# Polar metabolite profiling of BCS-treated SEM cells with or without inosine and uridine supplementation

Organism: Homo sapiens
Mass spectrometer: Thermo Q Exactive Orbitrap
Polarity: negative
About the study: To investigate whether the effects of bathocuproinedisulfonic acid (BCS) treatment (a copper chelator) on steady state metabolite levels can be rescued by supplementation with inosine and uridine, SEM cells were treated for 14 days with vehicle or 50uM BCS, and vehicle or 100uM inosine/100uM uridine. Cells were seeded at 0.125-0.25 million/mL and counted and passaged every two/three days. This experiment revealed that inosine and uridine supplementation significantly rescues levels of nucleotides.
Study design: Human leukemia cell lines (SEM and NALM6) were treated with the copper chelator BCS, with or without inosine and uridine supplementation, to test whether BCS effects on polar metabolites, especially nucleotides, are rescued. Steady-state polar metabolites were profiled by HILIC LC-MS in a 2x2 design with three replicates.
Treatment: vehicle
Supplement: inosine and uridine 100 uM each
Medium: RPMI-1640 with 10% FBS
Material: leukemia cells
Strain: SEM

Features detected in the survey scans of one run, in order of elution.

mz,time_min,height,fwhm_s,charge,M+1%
112.990,14.21,2.4e5,17,-,-
277.056,14.21,1.7e5,17,1,15
154.063,14.21,7.4e4,136,-,-
261.025,14.21,3.1e4,22,-,-
94.984,14.21,2.5e4,5,-,-
170.981,14.21,2.4e4,31,-,-
199.955,14.21,2.3e4,13,-,-
228.001,14.21,2.0e4,8,-,-
116.930,14.23,5.2e5,34,-,-
134.896,14.23,1.0e5,45,-,-
398.957,14.23,3.6e4,156,-,-
137.045,14.23,2.9e4,12,-,-
226.182,14.23,2.9e4,28,-,-
341.109,14.23,2.4e4,22,-,-
237.004,14.23,2.3e4,30,-,-
335.026,14.23,2.1e4,14,-,-
166.052,14.23,2.0e4,22,-,-
313.878,14.23,2.0e4,17,-,-
194.047,14.23,2.0e4,7,-,-
254.982,14.25,7.9e5,17,1,7
403.052,14.25,3.1e4,38,-,-
239.140,14.25,3.0e4,117,-,-
171.001,14.25,2.9e4,10,-,-
270.976,14.25,2.6e4,13,-,-
263.041,14.25,2.5e4,10,-,-
265.056,14.25,2.2e4,11,-,-
149.010,14.27,5.8e4,16,-,-
192.912,14.27,4.8e4,59,-,-
112.939,14.27,4.5e4,14,-,-
114.935,14.27,3.4e4,48,-,-
187.062,14.27,3.0e4,90,-,-
134.917,14.27,1.9e4,28,-,-
168.083,14.29,2.8e4,16,-,-
401.036,14.29,2.0e4,8,-,-
332.063,14.31,5.3e4,18,-,-
256.940,14.31,2.5e4,11,-,-
216.993,14.31,2.3e4,10,-,-
130.052,14.31,2.3e4,11,-,-
119.000,14.33,1.9e5,16,-,-
117.930,14.33,6.3e4,64,-,-
190.984,14.33,3.0e4,11,-,-
251.470,14.33,2.5e4,17,-,-
276.016,14.33,2.2e4,10,-,-
273.883,14.37,5.7e4,50,-,-
173.047,14.37,3.5e4,65,-,-
94.977,14.37,2.9e4,43,-,-
314.006,14.37,2.6e4,28,-,-
108.023,14.37,2.3e4,8,-,-
123.058,14.37,2.2e4,45,-,-
359.043,14.37,2.2e4,11,-,-
215.014,14.37,1.9e4,15,-,-
194.907,14.39,8.7e5,70,-,-
291.953,14.39,4.0e4,62,-,-
127.053,14.39,2.6e4,17,-,-
365.009,14.39,2.1e4,13,-,-
134.962,14.39,2.0e4,28,-,-
373.041,14.41,1.2e5,15,1,22
503.981,14.41,3.0e4,24,-,-
228.993,14.43,1.0e5,89,-,-
188.021,14.43,2.2e4,23,-,-
280.983,14.43,1.9e4,17,-,-
507.062,14.45,7.4e4,38,-,-
175.020,14.45,4.4e4,7,-,-
164.985,14.45,2.8e4,47,-,-
139.011,14.45,2.6e4,10,-,-
310.902,14.45,2.3e4,18,-,-
327.180,14.45,2.1e4,7,-,-
199.955,14.45,2.1e4,8,-,-
80.965,14.47,7.5e5,12,-,-
196.904,14.47,4.5e4,66,-,-
165.032,14.47,2.6e4,59,-,-
219.042,14.47,2.5e4,29,-,-
289.028,14.47,2.4e4,8,-,-
297.917,14.47,2.3e4,36,-,-
309.916,14.47,2.3e4,21,-,-
206.031,14.47,2.3e4,29,-,-
165.998,14.47,2.3e4,10,-,-
313.020,14.49,3.2e4,15,-,-
92.027,14.49,2.7e4,58,-,-
135.047,14.49,2.4e4,28,-,-
260.918,14.49,1.9e4,15,-,-
198.955,14.51,1.6e5,269,-,-
541.067,14.51,3.4e4,17,-,-
413.959,14.51,2.8e4,12,-,-
194.047,14.51,2.2e4,21,-,-
125.902,14.51,2.1e4,11,-,-
175.034,14.53,6.7e4,41,-,-
225.005,14.53,2.9e4,18,-,-
442.962,14.53,2.7e4,34,-,-
206.047,14.53,2.3e4,12,-,-
77.970,14.53,2.0e4,18,-,-
144.977,14.53,1.8e4,6,-,-
381.970,14.55,1.3e5,25,-,-
210.932,14.55,3.7e4,62,-,-
371.975,14.55,3.0e4,38,-,-
391.982,14.55,2.2e4,17,-,-
201.041,14.55,2.2e4,13,-,-
240.871,14.55,2.2e4,23,-,-
216.993,14.55,2.0e4,15,-,-
116.930,14.57,4.3e5,104,-,-
